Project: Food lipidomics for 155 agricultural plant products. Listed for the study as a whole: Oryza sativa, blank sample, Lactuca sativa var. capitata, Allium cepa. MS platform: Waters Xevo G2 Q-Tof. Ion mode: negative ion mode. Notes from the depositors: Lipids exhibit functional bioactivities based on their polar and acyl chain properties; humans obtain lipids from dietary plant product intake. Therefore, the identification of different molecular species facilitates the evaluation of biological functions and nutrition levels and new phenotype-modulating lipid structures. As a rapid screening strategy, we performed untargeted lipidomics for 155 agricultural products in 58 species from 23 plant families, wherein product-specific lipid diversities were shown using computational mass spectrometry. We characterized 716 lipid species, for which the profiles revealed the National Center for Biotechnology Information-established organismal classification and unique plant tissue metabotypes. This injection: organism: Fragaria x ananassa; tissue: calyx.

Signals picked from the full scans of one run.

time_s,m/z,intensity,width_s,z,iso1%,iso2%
400,197.810,3.6e2,2,-,-,-
400,880.670,2.7e2,4,-,-,-
400,692.442,2.2e2,2,-,-,-
400,293.174,1.6e2,2,-,-,-
400,123.020,1.0e2,2,-,-,-
401,144.882,3.8e2,4,-,-,-
401,839.670,2.9e2,1,-,-,-
401,694.456,2.4e2,4,-,-,-
401,938.530,1.3e2,7,-,-,-
401,719.595,1.6e2,2,-,-,-
401,693.439,4.2e2,2,1,54,-
401,320.722,3.2e2,3,-,-,-
401,904.695,6.1e2,3,-,-,-
401,561.530,2.2e2,2,-,-,-
401,187.941,1.9e2,4,-,-,-
402,322.717,3.0e2,2,-,-,-
402,1058.790,2.8e2,1,-,-,-
402,672.461,1.4e2,4,-,-,-
402,133.019,1.3e2,2,-,-,-
402,200.860,1.5e2,2,-,-,-
402,543.464,5.6e2,2,-,-,-
402,1419.925,4.7e2,7,-,-,-
402,670.449,3.1e2,2,-,-,-
402,699.510,2.8e2,1,-,-,-
402,221.844,2.4e2,4,-,-,-
402,765.606,1.4e2,2,-,-,-
403,1445.953,6.5e2,2,-,-,-
403,698.482,2.8e2,2,-,-,-
403,907.684,2.0e2,1,-,-,-
403,120.059,1.6e2,2,-,-,-
403,197.807,4.6e2,4,-,-,-
403,895.660,3.4e2,2,-,-,-
403,922.667,3.2e2,2,-,-,-
403,1421.942,2.2e2,2,-,-,-
403,527.452,2.1e2,3,-,-,-
403,324.714,2.1e2,4,-,-,-
403,257.818,1.5e2,2,-,-,-
403,322.713,3.0e2,2,-,-,-
403,544.479,2.9e2,2,-,-,-
403,101.935,2.3e2,4,-,-,-
404,1447.929,4.4e2,2,-,-,-
404,693.454,4.6e2,10,-,-,-
404,1087.776,3.6e2,2,-,-,-
404,101.931,2.3e2,2,-,-,-
404,860.679,6.9e2,4,-,-,-
404,543.479,6.2e2,2,-,-,-
404,219.844,5.0e2,2,-,-,-
404,320.714,3.5e2,2,-,-,-
404,133.012,2.5e2,3,-,-,-
405,299.202,5.7e2,8,-,-,-
405,144.878,3.1e2,5,-,-,-
405,199.804,1.8e2,2,-,-,-
405,922.683,1.5e2,2,-,-,-
405,137.007,1.2e2,2,-,-,-
405,895.664,3.7e2,2,-,-,-
405,1102.787,3.5e2,3,-,-,-
405,1444.920,3.3e2,1,-,-,-
405,1448.959,2.4e2,1,-,-,-
405,125.033,1.3e2,2,-,-,-
405,694.454,3.9e2,3,-,-,-
405,107.024,3.4e2,4,-,-,-
405,1443.945,2.4e2,5,-,-,-
405,451.445,2.1e2,1,-,-,-
405,622.587,1.2e2,2,-,-,-
405,533.488,5.1e2,2,-,-,-
405,1421.929,4.5e2,2,-,-,-
405,587.498,2.6e2,3,-,-,-
406,1075.749,3.7e2,4,-,-,-
406,1076.775,3.2e2,2,-,-,-
406,699.487,2.2e2,2,-,-,-
406,621.578,3.7e2,2,-,-,-
406,1102.767,3.4e2,4,-,-,-
406,1077.763,3.4e2,2,1,31,-
406,148.054,3.2e2,2,-,-,-
406,144.883,2.9e2,2,-,-,-
406,937.542,2.1e2,1,-,-,-
406,822.527,1.9e2,1,-,-,-
406,1199.754,1.7e2,2,-,-,-
406,934.741,1.0e2,2,-,-,-
406,887.678,2.6e2,2,-,-,-
406,123.055,2.0e2,4,-,-,-
406,691.435,4.2e2,2,-,-,-
406,122.033,1.5e2,2,-,-,-
407,671.464,5.1e2,2,-,-,-
407,322.719,3.3e2,3,-,-,-
407,124.050,2.2e2,1,-,-,-
407,860.674,2.0e2,2,-,-,-
407,950.698,1.4e2,2,-,-,-
407,1467.919,1.0e2,3,-,-,-
407,527.448,3.6e2,2,-,-,-
407,1087.775,3.0e2,2,-,-,-
407,696.470,1.9e2,2,-,-,-
407,555.483,2.3e2,3,-,-,-
407,856.640,1.6e2,2,-,-,-
407,848.603,5.8e2,2,-,-,-
407,840.664,5.4e2,5,-,-,-
407,1076.754,5.1e2,2,-,-,-
407,318.715,1.0e2,4,-,-,-
408,123.059,2.4e2,2,-,-,-
408,219.846,4.7e2,2,-,-,-
408,299.199,3.8e2,1,-,-,-
408,937.522,1.7e2,2,-,-,-
408,593.559,2.6e2,2,-,-,-
408,669.449,5.3e2,11,-,-,-
408,320.714,3.2e2,11,-,-,-
408,146.880,1.7e2,1,-,-,-
408,1448.940,1.5e2,3,-,-,-
409,601.524,4.8e2,4,-,-,-
409,221.845,4.1e2,3,-,-,-
409,324.711,2.2e2,8,-,-,-
409,555.474,1.4e2,5,-,-,-
409,1448.970,1.3e2,4,-,-,-
409,160.842,1.3e2,2,-,-,-
409,621.593,4.1e2,1,-,-,-
409,829.627,3.8e2,5,1,35,-
409,133.017,1.6e2,3,-,-,-
410,1446.977,4.9e2,2,-,-,-
410,505.501,2.8e2,5,-,-,-
410,1467.936,1.0e2,3,-,-,-
410,695.459,5.6e2,4,-,-,-
410,1445.946,5.0e2,4,-,-,-
410,144.883,1.5e2,2,-,-,-
411,1033.796,2.8e2,5,1,103,-
411,699.478,2.4e2,4,-,-,-
411,623.359,1.8e2,5,-,-,-
411,693.443,5.4e2,5,-,-,-
411,121.039,1.2e2,4,-,-,-
412,187.935,3.6e2,5,-,-,-
412,547.470,2.6e2,4,-,-,-
412,841.679,2.2e2,4,-,-,-
413,960.966,4.4e2,3,-,-,-
413,771.696,3.2e2,7,-,-,-
414,1395.924,2.4e2,6,1,82,-
414,159.975,1.8e2,8,-,-,-
414,619.571,1.2e2,7,-,-,-
416,695.467,5.0e2,10,-,-,-
416,896.657,3.3e2,4,1,73,-
416,101.934,1.8e2,7,-,-,-
416,107.024,1.4e2,11,-,-,-
416,901.700,1.3e2,6,-,-,-
416,299.203,5.2e2,8,-,-,-
416,922.675,4.9e2,6,1,92,-
416,694.443,2.1e2,5,-,-,-
417,219.846,2.9e2,7,-,-,-
417,888.713,1.6e2,5,-,-,-
417,322.710,2.7e2,9,-,-,-
418,859.678,3.7e2,5,-,-,-
418,123.055,3.7e2,2,-,-,-
419,646.508,4.4e2,5,-,-,-
419,1421.946,3.1e2,3,-,-,-
419,320.719,3.1e2,8,-,-,-
419,187.941,1.8e2,3,-,-,-
419,148.054,1.1e2,5,-,-,-
420,619.488,3.0e2,3,-,-,-
420,697.480,5.5e2,2,-,-,-
420,195.813,3.6e2,2,-,-,-
420,318.723,2.6e2,3,-,-,-
420,636.600,1.8e2,2,-,-,-
421,671.461,3.2e2,3,-,-,-
421,1085.823,3.0e2,2,-,-,-
421,859.671,2.3e2,3,-,-,-
422,144.880,3.5e2,7,-,-,-
422,692.439,2.3e2,3,-,-,-
422,1087.804,2.0e2,2,-,-,-
422,962.752,1.9e2,2,-,-,-
422,696.461,1.6e2,3,-,-,-
422,324.712,1.5e2,4,-,-,-
422,700.503,1.1e2,5,-,-,-
422,559.447,4.0e2,1,-,-,-
422,139.005,1.4e2,2,-,-,-
423,693.445,4.8e2,5,-,-,-
423,1421.934,4.9e2,2,-,-,-
423,299.200,4.0e2,1,-,-,-
423,219.842,4.0e2,2,-,-,-
423,1448.964,3.5e2,4,1,59,-
423,322.718,2.2e2,1,-,-,-
423,115.922,1.7e2,3,-,-,-
423,671.464,4.7e2,2,-,-,-
423,1448.939,4.7e2,2,-,-,-
423,934.726,2.4e2,4,-,-,-
423,146.968,1.5e2,2,-,-,-
423,134.035,3.3e2,2,-,-,-
423,144.884,2.3e2,5,-,-,-
423,672.477,1.2e2,2,-,-,-
423,559.478,1.1e2,2,-,-,-
424,695.473,3.6e2,5,-,-,-
424,133.013,2.6e2,3,-,-,-
424,322.713,2.2e2,2,-,-,-
424,106.038,1.7e2,6,-,-,-
424,1447.961,2.5e2,3,-,-,-
425,195.811,3.8e2,5,-,-,-
425,906.712,3.1e2,1,-,-,-
425,694.439,2.5e2,1,-,-,-
425,121.041,1.2e2,3,-,-,-
425,934.702,5.8e2,1,-,-,-
425,669.458,3.2e2,2,-,-,-
425,320.716,2.8e2,2,-,-,-
426,915.730,6.3e2,4,-,-,-
426,219.841,5.4e2,2,-,-,-
426,479.477,2.3e2,2,-,-,-
426,1398.949,1.8e2,2,-,-,-
426,221.849,1.6e2,3,-,-,-
426,130.040,1.8e2,3,-,-,-
426,932.722,1.8e2,2,-,-,-
426,110.038,1.7e2,1,-,-,-
426,201.958,1.5e2,2,-,-,-
426,499.420,1.3e2,3,-,-,-
426,669.446,5.7e2,4,1,35,-
426,136.053,4.2e2,2,-,-,-
426,199.804,3.1e2,3,-,-,-
426,574.456,2.8e2,3,-,-,-
426,905.696,2.7e2,1,-,-,-
426,1397.958,3.7e2,2,-,-,-
426,795.630,1.5e2,4,-,-,-
426,226.896,1.1e2,2,-,-,-
427,137.007,2.9e2,3,-,-,-
427,255.823,1.8e2,2,-,-,-
427,697.472,3.7e2,4,-,-,-
427,1398.945,2.5e2,2,-,-,-
428,197.807,6.4e2,7,-,-,-
428,559.443,1.0e2,2,-,-,-
428,961.749,3.0e2,4,-,-,-
428,106.041,1.9e2,3,-,-,-
428,495.517,1.4e2,1,-,-,-
428,187.947,1.3e2,3,-,-,-
428,527.441,1.1e2,4,-,-,-
428,197.804,5.3e2,3,-,-,-
428,935.734,4.5e2,2,-,-,-
428,680.549,3.8e2,4,-,-,-
428,142.885,2.9e2,2,-,-,-
428,916.722,3.1e2,3,-,-,-
428,963.760,3.0e2,3,-,-,-
428,116.926,2.4e2,1,-,-,-
428,159.972,1.9e2,2,-,-,-
429,950.704,5.5e2,3,1,92,-
429,889.730,3.9e2,5,-,-,-
429,182.839,2.2e2,1,-,-,-
429,148.050,2.1e2,2,-,-,-
429,199.808,2.1e2,2,-,-,-
429,1397.935,1.7e2,2,-,-,-
429,324.710,1.4e2,2,-,-,-
429,696.456,4.1e2,3,-,-,-
429,142.882,3.9e2,6,-,-,-
429,923.687,6.6e2,5,-,-,-
429,607.566,3.3e2,2,-,-,-
429,121.037,2.3e2,1,-,-,-
429,146.877,1.2e2,3,-,-,-
429,107.024,2.1e2,4,-,-,-
429,146.970,1.7e2,2,-,-,-
429,231.933,1.2e2,2,-,-,-
430,868.695,2.6e2,2,-,-,-
430,299.198,6.3e2,4,-,-,-
430,134.894,1.2e2,3,-,-,-
430,320.721,2.3e2,2,-,-,-
430,1423.941,1.4e2,3,-,-,-
431,195.809,4.3e2,5,-,-,-
431,144.880,2.6e2,3,-,-,-
431,925.685,2.5e2,2,1,54,-
431,611.469,1.6e2,3,-,-,-
431,189.862,1.4e2,3,-,-,-
431,948.782,2.7e2,3,-,-,-
431,257.814,2.4e2,4,-,-,-
431,255.819,2.0e2,1,-,-,-
431,197.811,6.0e2,3,-,-,-
431,598.523,5.5e2,5,-,-,-
431,109.044,5.3e2,1,-,-,-
431,555.473,1.6e2,3,-,-,-
431,101.934,1.3e2,5,-,-,-
431,556.480,1.1e2,2,-,-,-
431,219.844,6.6e2,2,-,-,-
431,694.455,2.9e2,3,-,-,-
432,695.465,3.5e2,5,-,-,-
432,697.475,2.8e2,3,-,-,-
432,201.804,2.2e2,2,-,-,-
432,106.043,1.5e2,4,-,-,-
432,121.039,1.0e2,1,-,-,-
432,133.015,2.4e2,5,-,-,-
432,106.039,1.9e2,5,-,-,-
432,950.711,1.7e2,2,-,-,-
432,691.435,5.0e2,2,-,-,-
433,180.842,6.5e2,2,-,-,-
433,933.732,4.2e2,1,-,-,-
433,867.710,3.9e2,1,-,-,-
433,124.051,1.9e2,4,-,-,-
433,693.442,5.3e2,7,-,-,-
433,696.477,1.6e2,3,-,-,-
433,148.048,1.6e2,2,-,-,-
433,197.807,4.2e2,6,-,-,-
433,571.506,3.9e2,3,-,-,-
433,1063.822,3.2e2,1,-,-,-
433,583.506,3.0e2,6,-,-,-
433,698.488,2.8e2,3,-,-,-
433,134.893,1.2e2,3,-,-,-
433,107.025,1.1e2,3,-,-,-
434,672.463,1.5e2,3,-,-,-
434,818.584,4.9e2,2,-,-,-
434,1424.954,1.3e2,4,-,-,-
434,669.442,6.2e2,2,-,-,-
434,243.899,1.8e2,2,-,-,-
435,867.689,5.6e2,4,1,72,-
435,693.450,5.3e2,16,-,-,-
435,159.974,2.3e2,1,-,-,-
435,753.639,2.0e2,2,-,-,-
435,697.487,2.5e2,3,-,-,-
435,884.662,1.8e2,2,-,-,-
435,698.463,1.2e2,2,-,-,-
435,219.844,4.0e2,3,-,-,-
435,322.715,3.3e2,4,-,-,-
436,818.583,3.1e2,1,-,-,-
436,649.607,1.9e2,3,-,-,-
436,694.456,3.6e2,1,-,-,-
436,320.717,3.3e2,4,-,-,-
436,695.454,2.8e2,4,-,-,-
436,961.747,7.0e2,4,-,-,-
436,669.454,5.8e2,1,-,-,-
436,485.281,1.6e2,2,-,-,-
437,691.440,3.7e2,1,-,-,-
437,144.883,3.8e2,1,-,-,-
437,159.974,2.1e2,1,-,-,-
437,187.943,2.0e2,3,-,-,-
437,319.229,2.9e2,1,-,-,-
437,915.747,6.0e2,2,-,-,-
437,191.020,2.8e2,2,-,-,-
437,138.022,1.8e2,2,-,-,-
438,978.735,2.8e2,5,-,-,-
438,122.033,1.8e2,2,-,-,-
438,753.646,1.4e2,2,-,-,-
438,936.745,2.8e2,1,-,-,-
438,977.718,1.7e2,3,-,-,-
438,146.962,1.1e2,2,-,-,-
438,916.743,3.3e2,4,-,-,-
438,979.752,1.7e2,5,-,-,-
438,621.582,4.7e2,2,-,-,-
438,671.467,3.5e2,3,-,-,-
438,693.436,3.0e2,4,-,-,-
439,669.446,6.9e2,3,-,-,-
439,972.729,3.9e2,4,-,-,-
439,320.716,3.5e2,7,-,-,-
439,952.723,3.1e2,5,-,-,-
439,148.052,1.7e2,3,-,-,-
439,142.880,2.0e2,5,-,-,-
439,964.760,1.9e2,3,-,-,-
440,962.763,4.3e2,3,-,-,-
441,1047.694,2.4e2,3,1,56,-
441,180.862,1.4e2,4,-,-,-
441,131.038,1.3e2,5,-,-,-
441,692.429,2.4e2,3,-,-,-
441,926.677,2.3e2,5,-,-,-
441,672.471,2.0e2,6,-,-,-
442,671.459,2.9e2,10,-,-,-
442,322.716,2.4e2,4,-,-,-
442,300.199,1.1e2,4,-,-,-
442,698.479,1.6e2,3,-,-,-
443,694.460,2.1e2,5,-,-,-
443,559.472,1.6e2,5,-,-,-
444,197.807,4.5e2,6,-,-,-
445,144.882,2.8e2,5,-,-,-
446,695.456,3.4e2,6,-,-,-
446,106.043,2.8e2,8,-,-,-
446,647.516,6.1e2,5,-,-,-
446,947.772,3.7e2,5,-,-,-
446,322.706,1.4e2,2,-,-,-
447,587.459,5.3e2,2,-,-,-
447,137.007,1.2e2,9,-,-,-
448,146.965,2.5e2,10,-,-,-
449,508.506,6.7e2,2,-,-,-
449,471.381,1.6e2,4,-,-,-
449,888.714,4.2e2,2,-,-,-
449,226.898,1.6e2,4,-,-,-
449,133.009,1.2e2,3,-,-,-
450,669.458,3.7e2,4,-,-,-
450,697.478,2.8e2,9,-,-,-
450,159.979,1.9e2,4,-,-,-
450,299.202,5.9e2,10,-,-,-
450,663.630,2.4e2,3,-,-,-
450,148.052,1.4e2,2,-,-,-
450,953.696,3.9e2,2,-,-,-
450,257.814,2.9e2,2,-,-,-
450,697.488,2.8e2,3,-,-,-
450,559.465,1.3e2,4,-,-,-
451,507.517,1.9e2,2,-,-,-
451,119.946,1.2e2,2,-,-,-
451,989.789,4.9e2,3,-,-,-
451,144.879,2.8e2,2,-,-,-
451,933.725,2.7e2,1,-,-,-
451,142.880,2.6e2,3,-,-,-
451,1006.764,1.6e2,2,-,-,-
451,137.031,1.0e2,2,-,-,-
451,199.807,3.0e2,3,-,-,-
451,992.769,1.8e2,2,-,-,-
451,127.048,1.4e2,2,-,-,-
452,929.718,2.0e2,7,-,-,-
452,945.765,1.2e2,4,-,-,-
452,636.579,3.2e2,2,-,-,-
452,219.846,1.8e2,2,-,-,-
452,101.934,2.8e2,3,-,-,-
452,124.054,2.5e2,2,-,-,-
453,976.816,2.6e2,3,-,-,-
453,896.723,1.4e2,3,-,-,-
453,991.806,5.3e2,2,1,38,-
